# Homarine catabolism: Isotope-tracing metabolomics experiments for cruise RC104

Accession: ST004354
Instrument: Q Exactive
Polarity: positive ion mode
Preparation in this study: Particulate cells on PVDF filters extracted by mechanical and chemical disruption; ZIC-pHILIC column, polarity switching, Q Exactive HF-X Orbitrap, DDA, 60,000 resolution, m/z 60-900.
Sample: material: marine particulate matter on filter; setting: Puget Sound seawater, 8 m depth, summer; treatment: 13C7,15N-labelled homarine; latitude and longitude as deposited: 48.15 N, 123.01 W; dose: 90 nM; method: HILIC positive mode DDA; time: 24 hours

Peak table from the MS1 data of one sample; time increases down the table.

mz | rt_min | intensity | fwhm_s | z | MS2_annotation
90.0919 | 11.37 | 6.7e4 | 42 | - |
104.1074 | 11.39 | 6.6e4 | 84 | - |
206.1023 | 11.39 | 5.9e4 | 21 | 1 | C8H16NO5+
132.0768 | 11.43 | 8.9e5 | 15 | 1 | C4H9N3O2 [M+H]+
258.1100 | 11.45 | 1.4e6 | 15 | 1 | C8H21NO6P+
90.0555 | 11.45 | 3.8e5 | 15 | 1 |
144.9821 | 11.45 | 1.9e5 | 288 | - |
280.0919 | 11.45 | 7.1e4 | 15 | 1 | C8H20NO6P [M+Na]+
203.0526 | 11.45 | 5.6e4 | 20 | - |
159.0764 | 11.48 | 7.1e5 | 15 | 1 | 5-hydroxyectoine, C6H10N2O3 [M+H]+
126.0221 | 11.50 | 6.3e5 | 21 | 1 |
148.0039 | 11.50 | 1.1e5 | 21 | - |
148.0426 | 11.50 | 8.9e4 | 14 | - |
246.0219 | 11.50 | 5.7e4 | 22 | - |
209.0478 | 11.52 | 6.2e5 | 20 | 1 |
130.0471 | 11.52 | 1.6e5 | 19 | - |
89.1078 | 11.69 | 1.4e5 | 189 | - |
204.1230 | 11.71 | 5.7e4 | 18 | - |
120.0657 | 11.74 | 7.3e4 | 18 | - |
333.1290 | 11.76 | 1.2e6 | 18 | 1 |
164.0668 | 11.76 | 4.7e5 | 207 | - |
166.0644 | 11.76 | 6.5e4 | 48 | - |
153.0902 | 11.78 | 1.6e5 | 19 | - |
152.0932 | 11.78 | 9.2e4 | 17 | - |
169.0583 | 11.78 | 7.5e4 | 17 | - |
147.0763 | 11.81 | 1.6e6 | 18 | 1 | Glutamine, C5H10N2O3 [M+H]+
130.0499 | 11.81 | 1.1e6 | 18 | 1 |
84.0450 | 11.81 | 1.9e5 | 17 | 1 |
148.0734 | 11.81 | 1.2e5 | 15 | 1 |
135.0667 | 11.81 | 7.3e4 | 17 | - |
136.0637 | 11.83 | 7.1e4 | 15 | - |
162.9290 | 11.89 | 1.4e5 | 42 | - |
203.9556 | 11.89 | 8.3e4 | 41 | - |
137.9838 | 11.92 | 2.1e5 | 65 | - |
123.0405 | 11.94 | 7.4e5 | 205 | 1 |
120.9724 | 11.94 | 6.3e4 | 41 | 1 |
166.0644 | 12.01 | 5.9e4 | 7 | - |
133.0609 | 12.04 | 6.3e4 | 20 | - |
90.0555 | 12.06 | 1.2e5 | 17 | - |
304.9368 | 12.06 | 8.5e4 | 41 | 1 |
88.0398 | 12.06 | 5.8e4 | 20 | - |
122.0065 | 12.08 | 9.1e4 | 48 | 1 |
195.9744 | 12.08 | 5.8e4 | 39 | - |
128.9536 | 12.10 | 2.7e5 | 43 | - |
96.9577 | 12.13 | 8.5e4 | 65 | - |
202.9215 | 12.15 | 1.1e5 | 41 | - |
197.0084 | 12.15 | 1.0e5 | 65 | - |
86.0606 | 12.15 | 9.0e4 | 23 | - |
166.0644 | 12.15 | 6.6e4 | 10 | - |
259.1474 | 12.20 | 2.7e5 | 160 | 1 |
151.0642 | 12.30 | 7.3e4 | 6 | - |
175.0713 | 12.30 | 7.0e4 | 17 | - |
106.0502 | 12.30 | 6.7e4 | 18 | - |
76.0400 | 12.30 | 6.4e4 | 17 | - |
365.1053 | 12.30 | 6.4e4 | 67 | - |
216.0631 | 12.32 | 9.8e4 | 15 | - |
148.0604 | 12.37 | 5.5e6 | 19 | 1 | glutamic acid, C5H9NO4 [M+H]+
154.0742 | 12.37 | 1.7e6 | 19 | - |
130.0499 | 12.37 | 1.2e6 | 18 | 1 |
153.0771 | 12.37 | 8.9e5 | 19 | - |
149.0575 | 12.37 | 6.7e5 | 19 | - |
84.0450 | 12.37 | 6.5e5 | 19 | 1 |
89.0554 | 12.37 | 3.3e5 | 19 | - |
136.0637 | 12.37 | 3.3e5 | 19 | - |
152.0675 | 12.37 | 2.9e5 | 19 | - |
151.0705 | 12.37 | 2.8e5 | 18 | - |
308.1160 | 12.37 | 2.0e5 | 17 | 1 |
135.0667 | 12.37 | 1.8e5 | 18 | - |
88.0583 | 12.37 | 1.7e5 | 18 | - |
192.0243 | 12.37 | 1.7e5 | 22 | 1 |
152.0738 | 12.37 | 1.6e5 | 19 | - |
151.0642 | 12.37 | 1.2e5 | 15 | - |
131.0470 | 12.37 | 1.2e5 | 18 | - |
85.0420 | 12.37 | 8.2e4 | 18 | - |
124.0415 | 12.37 | 8.0e4 | 15 | - |
170.0423 | 12.37 | 7.6e4 | 14 | - |
107.0657 | 12.37 | 6.2e4 | 18 | - |
134.0570 | 12.37 | 5.9e4 | 19 | - |
87.0487 | 12.37 | 5.5e4 | 19 | - |
135.0604 | 12.37 | 5.5e4 | 18 | - |
153.0709 | 12.39 | 3.0e5 | 19 | - |
102.0553 | 12.39 | 2.2e5 | 19 | 1 |
227.0338 | 12.39 | 1.4e5 | 25 | - |
261.1080 | 12.39 | 5.3e4 | 17 | - |
249.0158 | 12.41 | 8.3e4 | 27 | 1 |
162.0760 | 12.55 | 9.7e4 | 17 | 1 |
176.1030 | 12.55 | 9.5e4 | 16 | 1 | Citrulline, C6H13N3O3 [M+H]+
159.0764 | 12.55 | 5.4e4 | 16 | - |
184.0733 | 12.57 | 5.8e5 | 26 | 1 | C5H15NO4P+
124.0413 | 12.79 | 9.1e4 | 27 | - |
134.0448 | 12.81 | 1.9e5 | 24 | - | C4H7NO4 [M+H]+
124.0412 | 13.02 | 8.8e4 | 14 | - |
120.9724 | 13.19 | 7.1e4 | 111 | - |
303.1773 | 13.32 | 9.3e4 | 19 | 1 |
165.0677 | 13.45 | 6.0e4 | 206 | - |
124.0412 | 13.59 | 9.0e4 | 29 | - |
122.0065 | 13.62 | 9.0e4 | 113 | - |
166.0644 | 13.62 | 6.7e4 | 134 | - |
141.0508 | 13.83 | 2.2e5 | 206 | - |
162.9290 | 13.88 | 1.9e5 | 109 | - |
130.9329 | 13.88 | 6.0e4 | 111 | - |
155.9818 | 13.88 | 5.4e4 | 113 | - |
171.9593 | 13.93 | 1.1e5 | 114 | - |
96.9577 | 13.95 | 1.0e5 | 114 | - |
136.9498 | 13.95 | 6.8e4 | 109 | - |
197.0084 | 13.97 | 1.3e5 | 112 | - |
203.9556 | 13.97 | 1.2e5 | 109 | - |
195.9744 | 13.97 | 7.1e4 | 109 | - |
186.9440 | 13.97 | 6.7e4 | 109 | - |
202.9215 | 13.99 | 1.7e5 | 106 | - |
137.9838 | 14.06 | 2.5e5 | 114 | 1 |
144.9274 | 14.06 | 6.7e4 | 109 | - |
62.9825 | 14.06 | 6.6e4 | 111 | - |
236.8970 | 14.06 | 5.8e4 | 105 | - |
128.9536 | 14.09 | 3.4e5 | 109 | - |
304.9368 | 14.09 | 1.2e5 | 109 | - |
124.0413 | 14.09 | 9.7e4 | 21 | - |
212.9859 | 14.09 | 8.3e4 | 114 | - |
116.0021 | 14.16 | 9.5e4 | 202 | - |
139.0178 | 14.25 | 2.1e6 | 206 | - |
180.0444 | 14.25 | 2.6e5 | 207 | - |
166.0461 | 14.32 | 6.1e4 | 121 | - |
140.0212 | 14.39 | 9.1e4 | 203 | - |
339.2640 | 14.44 | 9.3e4 | 207 | - |
240.9564 | 14.46 | 1.1e5 | 7 | - |
164.9205 | 14.46 | 9.0e4 | 6 | - |
239.9225 | 14.46 | 7.3e4 | 6 | - |
142.9385 | 14.49 | 1.3e5 | 7 | - |
194.0846 | 14.51 | 8.6e4 | 182 | - |
215.0808 | 14.53 | 7.6e4 | 7 | - |
189.0903 | 14.53 | 7.0e4 | 7 | - |
102.0342 | 14.63 | 7.3e4 | 343 | - |
260.0011 | 14.65 | 4.9e5 | 32 | - |
146.9803 | 14.65 | 8.2e4 | 304 | - |
244.0235 | 14.68 | 1.5e5 | 33 | 1 |
711.8908 | 14.68 | 6.7e4 | 30 | - |
822.9909 | 14.70 | 2.3e5 | 13 | - |
252.9768 | 14.70 | 1.4e5 | 24 | - |
236.9851 | 14.70 | 8.1e4 | 30 | - |
465.9256 | 14.70 | 8.0e4 | 19 | - |
765.4940 | 14.70 | 5.5e4 | 17 | 1 |
133.0277 | 14.72 | 8.1e6 | 16 | 1 |
248.0214 | 14.72 | 4.7e6 | 15 | 1 |
363.0152 | 14.72 | 1.3e6 | 13 | 1 |
593.0030 | 14.72 | 1.0e6 | 12 | 1 |
230.9949 | 14.72 | 9.4e5 | 12 | - |
478.0092 | 14.72 | 8.7e5 | 12 | 1 |
707.9969 | 14.72 | 5.7e5 | 12 | 1 |
292.9417 | 14.72 | 2.7e5 | 23 | 1 |
366.9091 | 14.72 | 2.0e5 | 20 | 1 |
481.9031 | 14.72 | 1.6e5 | 17 | - |
407.9356 | 14.72 | 8.2e4 | 18 | - |
276.9643 | 14.72 | 7.2e4 | 24 | - |
575.9766 | 14.72 | 6.7e4 | 12 | - |
249.0211 | 14.72 | 6.7e4 | 12 | - |
134.0248 | 14.72 | 6.6e4 | 15 | - |
122.5473 | 14.72 | 6.6e4 | 289 | - |
391.9580 | 14.72 | 6.6e4 | 20 | 1 |
161.0589 | 14.72 | 5.8e4 | 19 | - |
218.9745 | 14.74 | 2.4e5 | 33 | - |
333.9682 | 14.74 | 1.4e5 | 23 | 1 |
60.0451 | 14.74 | 9.6e4 | 40 | - |
596.8969 | 14.74 | 9.1e4 | 18 | 1 |
232.9907 | 14.74 | 9.1e4 | 13 | - |
824.9867 | 14.74 | 7.2e4 | 15 | - |
134.0270 | 14.74 | 7.1e4 | 15 | - |
60.0645 | 14.76 | 1.1e5 | 30 | - |
202.9970 | 14.79 | 9.5e4 | 30 | - |
163.1328 | 14.83 | 1.4e5 | 20 | - |
163.1328 | 14.92 | 1.3e5 | 7 | - |
215.0808 | 15.06 | 8.7e4 | 14 | - |
163.1328 | 15.08 | 1.3e5 | 62 | - |
189.0903 | 15.08 | 7.8e4 | 11 | - |
194.0845 | 15.11 | 8.5e4 | 502 | - |
84.0643 | 15.13 | 1.1e5 | 269 | - |
257.1527 | 15.13 | 5.4e4 | 8 | 1 |
142.9385 | 15.17 | 1.3e5 | 32 | - |
166.0145 | 15.17 | 6.4e4 | 20 | - |
224.9790 | 15.22 | 5.5e4 | 41 | 1 |
240.9565 | 15.24 | 1.2e5 | 44 | - |
164.9205 | 15.24 | 8.3e4 | 65 | - |
239.9225 | 15.24 | 8.2e4 | 56 | - |
124.0412 | 15.30 | 7.8e4 | 14 | - |
96.9577 | 15.72 | 8.2e4 | 34 | - |
197.0084 | 16.05 | 8.7e4 | 502 | - |
124.0413 | 16.14 | 7.5e4 | 43 | - |
133.0972 | 16.70 | 5.7e4 | 32 | - |
163.1328 | 16.75 | 1.3e5 | 112 | - |
102.0342 | 16.91 | 6.8e4 | 110 | - |
124.0412 | 16.96 | 7.1e4 | 20 | 1 |
212.9859 | 16.96 | 6.8e4 | 436 | - |
124.0413 | 17.26 | 7.0e4 | 14 | - |
304.9367 | 17.36 | 1.1e5 | 499 | - |
124.0413 | 17.45 | 7.1e4 | 18 | 1 |
124.0413 | 17.85 | 6.8e4 | 18 | - |
140.0212 | 17.94 | 8.5e4 | 537 | - |
124.0412 | 18.33 | 6.8e4 | 27 | - |
339.2640 | 18.52 | 1.1e5 | 467 | - |
163.1328 | 18.64 | 1.3e5 | 49 | - |
115.1232 | 19.11 | 3.8e5 | 984 | - |
96.0812 | 19.18 | 1.4e5 | 508 | - |
124.0413 | 19.41 | 6.6e4 | 33 | - |
175.1189 | 19.52 | 3.2e5 | 36 | - | Arginine, C6H14N4O2 [M+H]+
70.0658 | 19.76 | 2.4e5 | 713 | - |
124.0412 | 19.92 | 6.3e4 | 32 | - |
73.0848 | 20.09 | 7.2e4 | 714 | - |
124.0412 | 20.43 | 6.3e4 | 7 | - |
124.0413 | 20.64 | 6.2e4 | 14 | - |
124.0413 | 20.71 | 6.7e4 | 41 | - |
75.1004 | 21.43 | 8.5e4 | 663 | - |
163.1328 | 21.45 | 1.4e5 | 174 | - |
114.0916 | 21.73 | 1.9e5 | 593 | - |
124.0413 | 21.80 | 6.7e4 | 30 | - |
87.0922 | 22.37 | 1.0e6 | 691 | - |
72.0814 | 22.42 | 1.7e6 | 822 | - |
124.0412 | 22.54 | 6.3e4 | 6 | - |
163.1328 | 22.58 | 1.4e5 | 91 | - |
60.0451 | 22.65 | 1.6e5 | 235 | - |
124.0412 | 22.74 | 7.3e4 | 6 | - |
74.0971 | 22.79 | 1.9e6 | 719 | 1 |
97.9917 | 22.79 | 1.0e6 | 473 | - |
124.0415 | 22.97 | 7.7e4 | 7 | - |
143.0395 | 23.01 | 4.1e5 | 285 | - |
124.0412 | 23.06 | 8.5e4 | 8 | - |
195.9743 | 23.09 | 5.8e4 | 500 | - |
119.0397 | 23.11 | 2.0e5 | 166 | - |
130.9329 | 23.15 | 1.2e5 | 50 | - |
171.9593 | 23.18 | 1.3e5 | 497 | - |
215.9735 | 23.18 | 7.2e4 | 219 | - |
155.9818 | 23.18 | 6.5e4 | 58 | 1 |
141.0508 | 23.20 | 2.9e5 | 533 | - |
102.1281 | 23.20 | 6.5e4 | 597 | - |
182.0236 | 23.25 | 1.3e5 | 547 | - |
236.8969 | 23.25 | 8.4e4 | 472 | - |
123.0404 | 23.27 | 7.9e5 | 533 | 1 |
97.9917 | 23.29 | 1.4e6 | 68 | - |
75.1004 | 23.33 | 1.2e5 | 83 | - |
276.1955 | 23.36 | 1.1e5 | 5 | - | C17H26NO2+
116.0021 | 23.43 | 2.3e5 | 87 | - |
124.0412 | 23.50 | 8.5e4 | 12 | 1 |
100.0247 | 23.64 | 9.9e4 | 68 | - |
157.0284 | 23.66 | 1.0e5 | 520 | - |
120.0237 | 23.68 | 1.3e5 | 75 | - |
140.9971 | 23.68 | 6.5e4 | 74 | - |
260.1506 | 23.92 | 1.0e5 | 94 | - |
96.0812 | 23.95 | 1.8e5 | 296 | - |
137.9838 | 23.97 | 2.7e5 | 539 | - |
122.0064 | 23.97 | 9.9e4 | 528 | - |
96.9577 | 23.99 | 2.5e5 | 82 | - |
203.9555 | 24.01 | 1.5e5 | 10 | - |
140.9714 | 24.04 | 1.3e5 | 39 | - |
120.9724 | 24.06 | 1.2e5 | 30 | - |
139.1229 | 24.06 | 8.0e4 | 114 | - |
203.9555 | 24.08 | 1.7e5 | 22 | - |
180.9639 | 24.08 | 1.1e5 | 31 | - |
128.9253 | 24.14 | 9.4e4 | 14 | - |
128.9800 | 24.15 | 9.7e4 | 8 | - |
73.0848 | 24.15 | 6.8e4 | 107 | - |
116.1072 | 24.15 | 6.3e4 | 123 | - |
102.0917 | 24.15 | 6.0e4 | 65 | - |
128.9371 | 24.20 | 5.9e4 | 7 | - |
212.0950 | 24.22 | 1.1e5 | 19 | - |
145.0971 | 24.22 | 7.0e4 | 65 | - |
140.0818 | 24.22 | 6.4e4 | 6 | - |
216.0936 | 24.23 | 9.2e4 | 16 | - |
242.9139 | 24.23 | 6.4e4 | 16 | - |
119.0687 | 24.25 | 1.8e5 | 87 | - |
119.0817 | 24.25 | 1.7e5 | 7 | - |
128.9259 | 24.25 | 1.5e5 | 7 | - |
215.0865 | 24.25 | 8.2e4 | 28 | - |
126.1027 | 24.25 | 5.4e4 | 9 | - |
484.8952 | 24.28 | 1.1e5 | 19 | - |
129.3330 | 24.29 | 2.2e5 | 18 | - |
464.8443 | 24.29 | 5.8e4 | 22 | - |
128.9802 | 24.33 | 1.7e5 | 15 | - |
111.0394 | 24.33 | 9.3e4 | 34 | - |
112.0953 | 24.33 | 6.0e4 | 57 | - |
206.9432 | 24.33 | 6.0e4 | 24 | - |
128.8170 | 24.34 | 1.1e5 | 13 | - |
216.0962 | 24.39 | 1.1e5 | 49 | - |
613.3396 | 24.39 | 6.2e4 | 6 | - |
404.8863 | 24.41 | 1.3e5 | 31 | - |
334.8648 | 24.42 | 1.1e5 | 28 | - |
396.8652 | 24.42 | 5.9e4 | 27 | - |
94.0656 | 24.43 | 5.5e4 | 9 | - |
128.8762 | 24.45 | 1.3e5 | 9 | - |
129.0305 | 24.45 | 1.2e5 | 14 | - |
509.8498 | 24.45 | 8.9e4 | 30 | - |
159.0304 | 24.45 | 8.8e4 | 29 | - |
707.3425 | 24.45 | 8.2e4 | 7 | - |
864.8157 | 24.45 | 5.6e4 | 5 | - |
546.7934 | 24.46 | 6.3e4 | 33 | - |
233.9894 | 24.46 | 5.8e4 | 12 | - |
62.8534 | 24.48 | 5.4e4 | 5 | - |
425.8673 | 24.49 | 1.7e5 | 24 | - |
571.8501 | 24.49 | 1.4e5 | 26 | - |
645.8106 | 24.49 | 9.9e4 | 28 | - |
128.9761 | 24.49 | 9.0e4 | 13 | - |
74.0607 | 24.51 | 9.3e5 | 8 | - |
749.8020 | 24.51 | 1.4e5 | 18 | - |
634.8513 | 24.51 | 1.4e5 | 18 | - |
802.8158 | 24.51 | 1.4e5 | 16 | - |
398.8849 | 24.51 | 1.2e5 | 31 | - |
128.9389 | 24.51 | 9.9e4 | 8 | - |
740.7840 | 24.51 | 8.4e4 | 23 | - |
87.0558 | 24.51 | 8.3e4 | 14 | - |
770.8137 | 24.51 | 8.3e4 | 13 | - |
612.8695 | 24.52 | 2.3e5 | 38 | - |
696.8517 | 24.52 | 2.0e5 | 39 | - |
128.9271 | 24.52 | 1.5e5 | 10 | - |
875.7755 | 24.52 | 1.2e5 | 17 | - |
593.8317 | 24.52 | 8.1e4 | 11 | - |
352.8753 | 24.52 | 7.2e4 | 36 | - |
130.9577 | 24.53 | 1.3e6 | 36 | - |
633.3490 | 24.53 | 2.3e5 | 31 | - |
447.8494 | 24.53 | 1.9e5 | 36 | - |
499.8283 | 24.53 | 1.6e5 | 16 | - |
124.0871 | 24.53 | 6.9e4 | 6 | - |
238.0672 | 24.53 | 6.8e4 | 18 | - |
169.9799 | 24.55 | 2.3e5 | 31 | - |
466.8552 | 24.55 | 1.4e5 | 19 | - |
602.3487 | 24.55 | 1.2e5 | 17 | - |
823.7965 | 24.55 | 1.1e5 | 8 | - |
802.7842 | 24.55 | 9.9e4 | 15 | - |
895.7849 | 24.55 | 7.6e4 | 31 | - |
464.8826 | 24.56 | 3.4e6 | 41 | - |
654.8292 | 24.56 | 1.2e6 | 35 | 1 |
675.3400 | 24.56 | 2.8e5 | 30 | - |
580.8671 | 24.56 | 2.1e5 | 15 | - |
652.8564 | 24.56 | 1.4e5 | 29 | - |
519.8374 | 24.56 | 1.2e5 | 7 | - |
128.9707 | 24.56 | 1.2e5 | 11 | - |
739.3126 | 24.56 | 7.3e4 | 23 | - |
380.8743 | 24.58 | 4.8e6 | 40 | - |
548.8649 | 24.58 | 4.2e6 | 39 | - |
676.8110 | 24.58 | 6.4e5 | 36 | - |
358.8924 | 24.58 | 5.0e5 | 35 | - |
636.7926 | 24.58 | 4.3e5 | 24 | - |
759.3223 | 24.58 | 2.6e5 | 28 | - |
466.8422 | 24.58 | 2.3e5 | 28 | - |
665.8195 | 24.58 | 1.9e5 | 13 | - |
764.7389 | 24.58 | 1.7e5 | 7 | - |
572.8511 | 24.58 | 9.0e4 | 33 | - |
128.9362 | 24.58 | 8.7e4 | 15 | - |
214.9399 | 24.58 | 6.1e4 | 17 | - |
105.9879 | 24.58 | 5.9e4 | 17 | - |
314.9025 | 24.59 | 5.3e5 | 40 | - |
811.8028 | 24.59 | 4.1e5 | 29 | - |
658.7746 | 24.59 | 3.6e5 | 31 | - |
748.8321 | 24.59 | 2.4e5 | 30 | - |
864.7845 | 24.59 | 1.8e5 | 21 | - |
844.7751 | 24.59 | 1.7e5 | 15 | - |
541.8193 | 24.59 | 1.6e5 | 17 | - |
742.7567 | 24.59 | 1.3e5 | 24 | - |
854.2946 | 24.59 | 1.2e5 | 13 | 2 |
698.7670 | 24.59 | 1.2e5 | 34 | - |
102.9746 | 24.59 | 9.8e4 | 5 | - |
448.8504 | 24.59 | 9.3e4 | 17 | - |
90.0918 | 24.59 | 9.2e4 | 15 | - |
128.9723 | 24.59 | 8.3e4 | 12 | - |
128.9330 | 24.59 | 7.4e4 | 26 | - |
477.8461 | 24.59 | 6.4e4 | 3 | - |
706.3404 | 24.60 | 4.3e5 | 29 | - |
790.3225 | 24.60 | 2.6e5 | 24 | - |
65.0198 | 24.60 | 2.4e5 | 24 | - |
128.9265 | 24.60 | 1.9e5 | 19 | - |
780.8341 | 24.60 | 1.4e5 | 38 | - |
561.8286 | 24.60 | 1.2e5 | 17 | - |
594.8026 | 24.60 | 7.4e4 | 9 | - |
643.8382 | 24.62 | 5.1e5 | 32 | 1 |
528.8873 | 24.62 | 4.4e5 | 38 | - |
622.3580 | 24.62 | 4.1e5 | 31 | - |
664.8497 | 24.62 | 2.7e5 | 22 | - |
686.8313 | 24.62 | 1.2e5 | 12 | - |
553.8137 | 24.62 | 1.1e5 | 29 | - |
665.3509 | 24.62 | 1.0e5 | 6 | - |
697.3218 | 24.62 | 8.1e4 | 13 | - |
426.8685 | 24.62 | 7.1e4 | 29 | - |
453.8913 | 24.62 | 6.0e4 | 4 | - |
716.8294 | 24.63 | 2.6e6 | 37 | 1 |
884.7940 | 24.63 | 9.5e5 | 33 | - |
549.8682 | 24.63 | 3.4e5 | 31 | - |
717.3313 | 24.63 | 2.1e5 | 33 | - |
539.8466 | 24.63 | 1.9e5 | 18 | - |
739.8142 | 24.63 | 1.2e5 | 33 | 1 |
444.8732 | 24.63 | 1.1e5 | 20 | - |
826.7389 | 24.63 | 1.1e5 | 10 | - |
605.7925 | 24.63 | 8.5e4 | 20 | - |
677.8140 | 24.63 | 8.1e4 | 19 | - |
82.5376 | 24.63 | 6.9e4 | 15 | - |
62.0608 | 24.63 | 6.5e4 | 14 | - |
129.0571 | 24.63 | 5.7e4 | 26 | - |
442.9006 | 24.65 | 3.1e6 | 45 | 1 |
747.8297 | 24.65 | 1.3e6 | 31 | - |
105.0427 | 24.65 | 8.6e5 | 26 | - |
581.8377 | 24.65 | 2.8e5 | 17 | - |
780.8026 | 24.65 | 2.1e5 | 26 | - |
382.8785 | 24.65 | 1.3e5 | 22 | - |
812.3036 | 24.65 | 1.3e5 | 15 | 2 |
538.3756 | 24.65 | 1.2e5 | 23 | 2 |
